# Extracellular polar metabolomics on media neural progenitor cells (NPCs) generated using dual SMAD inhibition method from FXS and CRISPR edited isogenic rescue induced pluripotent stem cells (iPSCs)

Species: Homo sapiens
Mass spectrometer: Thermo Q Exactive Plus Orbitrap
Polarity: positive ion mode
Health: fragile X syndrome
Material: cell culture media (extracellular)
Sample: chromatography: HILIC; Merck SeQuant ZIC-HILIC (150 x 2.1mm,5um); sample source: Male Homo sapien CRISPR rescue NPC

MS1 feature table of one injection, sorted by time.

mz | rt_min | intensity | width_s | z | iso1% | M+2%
204.087 | 5.17 | 1.7e5 | 21 | - | - | -
177.102 | 5.17 | 1.7e5 | 36 | - | - | -
339.373 | 5.17 | 1.5e5 | 44 | - | - | -
129.066 | 5.17 | 1.4e5 | 96 | - | - | -
190.097 | 5.17 | 1.2e5 | 46 | - | - | -
160.062 | 5.17 | 1.0e5 | 92 | - | - | -
217.104 | 5.17 | 1.0e5 | 23 | - | - | -
128.082 | 5.17 | 9.9e4 | 33 | - | - | -
179.081 | 5.17 | 9.3e4 | 30 | - | - | -
240.180 | 5.17 | 8.6e4 | 20 | - | - | -
175.097 | 5.17 | 7.7e4 | 23 | - | - | -
119.060 | 5.17 | 7.4e4 | 24 | - | - | -
416.248 | 5.17 | 6.7e4 | 11 | - | - | -
228.097 | 5.17 | 6.7e4 | 13 | - | - | -
134.060 | 5.17 | 6.2e4 | 9 | - | - | -
113.071 | 5.20 | 3.7e5 | 155 | - | - | -
154.134 | 5.20 | 3.4e5 | 82 | - | - | -
143.081 | 5.20 | 3.3e5 | 162 | - | - | -
195.113 | 5.20 | 2.5e5 | 77 | - | - | -
140.082 | 5.20 | 2.3e5 | 120 | - | - | -
151.086 | 5.20 | 2.2e5 | 87 | - | - | -
138.066 | 5.20 | 2.2e5 | 135 | - | - | -
197.128 | 5.20 | 1.7e5 | 40 | - | - | -
195.106 | 5.20 | 1.5e5 | 62 | - | - | -
152.082 | 5.20 | 1.5e5 | 50 | - | - | -
156.113 | 5.20 | 1.5e5 | 99 | - | - | -
137.082 | 5.20 | 1.5e5 | 92 | - | - | -
182.129 | 5.20 | 1.4e5 | 119 | - | - | -
150.102 | 5.20 | 1.3e5 | 109 | - | - | -
151.097 | 5.20 | 1.2e5 | 11 | - | - | -
132.095 | 5.20 | 1.2e5 | 7 | - | - | -
125.038 | 5.20 | 1.1e5 | 33 | - | - | -
197.092 | 5.20 | 9.8e4 | 7 | - | - | -
208.108 | 5.20 | 8.9e4 | 27 | - | - | -
203.103 | 5.20 | 8.3e4 | 11 | - | - | -
116.144 | 5.20 | 7.7e4 | 26 | - | - | -
247.106 | 5.20 | 6.6e4 | 23 | - | - | -
248.077 | 5.20 | 5.4e4 | 16 | - | - | -
83.061 | 5.22 | 4.7e5 | 186 | - | - | -
213.123 | 5.22 | 3.4e5 | 27 | - | - | -
110.071 | 5.22 | 3.4e5 | 123 | - | - | -
150.077 | 5.22 | 3.0e5 | 87 | - | - | -
96.081 | 5.22 | 2.8e5 | 62 | - | - | -
158.129 | 5.22 | 2.7e5 | 46 | - | - | -
181.097 | 5.22 | 2.4e5 | 135 | - | - | -
137.071 | 5.22 | 2.3e5 | 103 | - | - | -
176.066 | 5.22 | 2.2e5 | 9 | - | - | -
128.118 | 5.22 | 2.0e5 | 46 | - | - | -
125.107 | 5.22 | 1.8e5 | 99 | - | - | -
428.275 | 5.22 | 1.5e5 | 49 | - | - | -
168.113 | 5.22 | 1.3e5 | 93 | - | - | -
193.155 | 5.22 | 1.2e5 | 46 | - | - | -
223.165 | 5.22 | 1.1e5 | 60 | - | - | -
217.118 | 5.22 | 8.5e4 | 14 | - | - | -
166.134 | 5.22 | 8.3e4 | 21 | - | - | -
277.029 | 5.22 | 6.7e4 | 6 | - | - | -
158.165 | 5.22 | 6.6e4 | 13 | - | - | -
196.097 | 5.22 | 5.4e4 | 9 | - | - | -
130.123 | 5.25 | 3.8e5 | 123 | - | - | -
152.118 | 5.25 | 2.9e5 | 77 | - | - | -
84.081 | 5.25 | 2.8e5 | 139 | - | - | -
114.103 | 5.25 | 2.4e5 | 49 | - | - | -
144.113 | 5.25 | 2.1e5 | 46 | - | - | -
129.139 | 5.25 | 2.0e5 | 34 | - | - | -
126.066 | 5.25 | 1.8e5 | 17 | - | - | -
102.055 | 5.25 | 1.6e5 | 166 | - | - | -
182.165 | 5.25 | 1.4e5 | 34 | - | - | -
275.067 | 5.25 | 1.2e5 | 11 | - | - | -
114.128 | 5.25 | 8.8e4 | 93 | - | - | -
146.027 | 5.25 | 8.3e4 | 13 | - | - | -
73.085 | 5.25 | 8.3e4 | 62 | - | - | -
240.143 | 5.25 | 8.1e4 | 13 | - | - | -
161.128 | 5.25 | 8.0e4 | 19 | - | - | -
146.060 | 5.25 | 7.9e4 | 6 | - | - | -
177.095 | 5.25 | 7.4e4 | 20 | - | - | -
257.113 | 5.25 | 6.7e4 | 17 | - | - | -
132.096 | 5.27 | 3.1e5 | 10 | - | - | -
255.046 | 5.27 | 2.3e5 | 31 | - | - | -
209.092 | 5.27 | 2.1e5 | 19 | - | - | -
326.192 | 5.27 | 1.8e5 | 6 | - | - | -
236.124 | 5.27 | 1.7e5 | 9 | - | - | -
162.076 | 5.27 | 9.9e4 | 30 | - | - | -
206.129 | 5.27 | 7.8e4 | 29 | - | - | -
221.092 | 5.29 | 2.9e5 | 13 | - | - | -
283.070 | 5.29 | 2.8e5 | 6 | - | - | -
210.079 | 5.29 | 1.8e5 | 9 | - | - | -
149.092 | 5.29 | 1.8e5 | 170 | - | - | -
370.233 | 5.29 | 1.2e5 | 7 | - | - | -
212.084 | 5.29 | 1.2e5 | 13 | - | - | -
118.123 | 5.29 | 1.1e5 | 119 | - | - | -
144.102 | 5.32 | 4.5e5 | 20 | - | - | -
222.116 | 5.32 | 2.9e5 | 11 | - | - | -
200.164 | 5.32 | 1.7e5 | 11 | - | - | -
472.176 | 5.32 | 1.6e5 | 6 | - | - | -
214.143 | 5.32 | 9.9e4 | 30 | - | - | -
119.118 | 5.32 | 9.2e4 | 99 | - | - | -
173.128 | 5.34 | 3.7e5 | 11 | - | - | -
210.112 | 5.34 | 1.9e5 | 16 | - | - | -
155.154 | 5.34 | 1.4e5 | 95 | - | - | -
383.217 | 5.34 | 1.0e5 | 97 | - | - | -
196.133 | 5.36 | 2.5e5 | 16 | - | - | -
158.117 | 5.36 | 1.9e5 | 44 | - | - | -
315.017 | 5.41 | 4.3e5 | 7 | - | - | -
157.133 | 5.41 | 3.8e5 | 11 | - | - | -
165.102 | 5.41 | 2.9e5 | 96 | - | - | -
451.196 | 5.41 | 2.5e5 | 11 | - | - | -
396.227 | 5.41 | 2.5e5 | 7 | - | - | -
235.074 | 5.43 | 4.5e5 | 10 | - | - | -
81.976 | 5.53 | 4.5e5 | 11 | - | - | -
739.281 | 5.53 | 4.2e5 | 16 | - | - | -
74.060 | 5.58 | 2.6e5 | 8 | - | - | -
607.238 | 5.62 | 4.7e5 | 21 | - | - | -
79.589 | 5.62 | 4.6e5 | 11 | - | - | -
476.871 | 5.62 | 3.4e5 | 15 | - | - | -
70.065 | 5.62 | 3.3e5 | 10 | - | - | -
608.237 | 5.79 | 4.5e5 | 10 | - | - | -
204.123 | 5.79 | 2.7e5 | 11 | - | - | -
159.091 | 5.83 | 3.2e5 | 11 | - | - | -
368.257 | 5.83 | 2.9e5 | 8 | - | - | -
286.159 | 5.83 | 2.8e5 | 10 | - | - | -
87.027 | 5.83 | 2.5e5 | 11 | - | - | -
120.081 | 5.83 | 2.3e5 | 24 | - | - | -
81.920 | 5.83 | 1.5e5 | 8 | - | - | -
262.128 | 5.86 | 4.3e5 | 18 | - | - | -
146.060 | 5.86 | 4.2e5 | 16 | - | - | -
734.275 | 5.86 | 4.2e5 | 11 | - | - | -
108.978 | 5.86 | 3.5e5 | 10 | - | - | -
727.287 | 5.86 | 2.7e5 | 8 | - | - | -
726.286 | 5.88 | 3.1e5 | 11 | - | - | -
615.227 | 5.88 | 2.7e5 | 11 | - | - | -
118.065 | 5.88 | 2.2e5 | 14 | - | - | -
144.081 | 5.88 | 1.8e5 | 16 | - | - | -
488.690 | 5.88 | 1.5e5 | 9 | - | - | -
180.999 | 5.90 | 4.5e5 | 11 | - | - | -
506.203 | 5.90 | 1.2e5 | 23 | - | - | -
90.967 | 5.90 | 8.9e4 | 10 | - | - | -
382.211 | 5.93 | 3.5e5 | 14 | 1 | 31 | -
533.124 | 5.93 | 3.2e5 | 11 | - | - | -
342.169 | 5.93 | 3.0e5 | 11 | - | - | -
235.074 | 5.93 | 2.5e5 | 19 | - | - | -
369.216 | 5.93 | 2.3e5 | 23 | - | - | -
534.122 | 5.93 | 2.2e5 | 7 | - | - | -
212.041 | 5.93 | 1.8e5 | 11 | - | - | -
81.920 | 5.93 | 1.8e5 | 7 | - | - | -
535.120 | 5.93 | 1.5e5 | 11 | - | - | -
711.275 | 5.93 | 1.2e5 | 10 | - | - | -
134.027 | 5.93 | 1.1e5 | 11 | - | - | -
317.083 | 5.93 | 8.7e4 | 7 | - | - | -
759.266 | 5.95 | 2.3e5 | 10 | 1 | 40 | -
396.227 | 5.95 | 2.1e5 | 11 | - | - | -
406.167 | 5.95 | 1.6e5 | 10 | - | - | -
299.174 | 5.95 | 1.3e5 | 16 | - | - | -
553.115 | 5.95 | 1.3e5 | 17 | - | - | -
124.041 | 5.95 | 1.2e5 | 6 | - | - | -
144.065 | 5.98 | 1.9e5 | 77 | - | - | -
118.090 | 5.98 | 1.5e5 | 10 | - | - | -
775.237 | 5.98 | 1.3e5 | 14 | - | - | -
354.078 | 6.00 | 3.2e5 | 16 | - | - | -
710.274 | 6.00 | 2.6e5 | 11 | - | - | -
472.162 | 6.00 | 1.2e5 | 10 | - | - | -
126.066 | 6.00 | 1.1e5 | 44 | - | - | -
482.191 | 6.00 | 9.6e4 | 7 | - | - | -
277.114 | 6.00 | 9.3e4 | 21 | - | - | -
119.086 | 6.00 | 8.9e4 | 13 | - | - | -
476.306 | 6.00 | 8.7e4 | 23 | - | - | -
315.017 | 6.02 | 4.2e5 | 23 | - | - | -
299.043 | 6.02 | 2.8e5 | 23 | - | - | -
497.235 | 6.02 | 9.6e4 | 7 | - | - | -
121.040 | 6.02 | 8.8e4 | 9 | - | - | -
96.064 | 6.02 | 8.8e4 | 7 | - | - | -
629.313 | 6.02 | 8.0e4 | 14 | - | - | -
180.087 | 6.02 | 7.2e4 | 10 | - | - | -
233.036 | 6.02 | 6.4e4 | 9 | - | - | -
472.176 | 6.05 | 3.9e5 | 13 | - | - | -
521.169 | 6.05 | 2.3e5 | 11 | - | - | -
244.092 | 6.05 | 1.5e5 | 14 | - | - | -
94.065 | 6.05 | 1.3e5 | 79 | - | - | -
365.157 | 6.05 | 1.1e5 | 70 | - | - | -
236.035 | 6.05 | 1.1e5 | 39 | - | - | -
158.117 | 6.05 | 7.9e4 | 9 | - | - | -
317.015 | 6.05 | 7.1e4 | 11 | - | - | -
206.024 | 6.07 | 4.3e5 | 46 | - | - | -
283.069 | 6.07 | 3.9e5 | 24 | - | - | -
159.149 | 6.07 | 1.6e5 | 100 | - | - | -
541.261 | 6.07 | 1.0e5 | 47 | - | - | -
298.154 | 6.07 | 9.6e4 | 10 | - | - | -
112.076 | 6.07 | 9.3e4 | 29 | - | - | -
138.055 | 6.09 | 2.5e5 | 21 | - | - | -
76.076 | 6.09 | 1.6e5 | 100 | - | - | -
136.021 | 6.09 | 1.4e5 | 43 | - | - | -
179.154 | 6.09 | 8.9e4 | 6 | - | - | -
220.118 | 6.09 | 8.3e4 | 16 | - | - | -
365.207 | 6.09 | 7.0e4 | 14 | - | - | -
146.129 | 6.09 | 6.3e4 | 11 | - | - | -
242.284 | 6.12 | 1.5e5 | 30 | - | - | -
143.039 | 6.12 | 1.4e5 | 93 | - | - | -
169.076 | 6.12 | 1.2e5 | 47 | - | - | -
266.074 | 6.12 | 9.5e4 | 9 | - | - | -
432.280 | 6.12 | 9.3e4 | 80 | - | - | -
156.991 | 6.12 | 7.0e4 | 17 | - | - | -
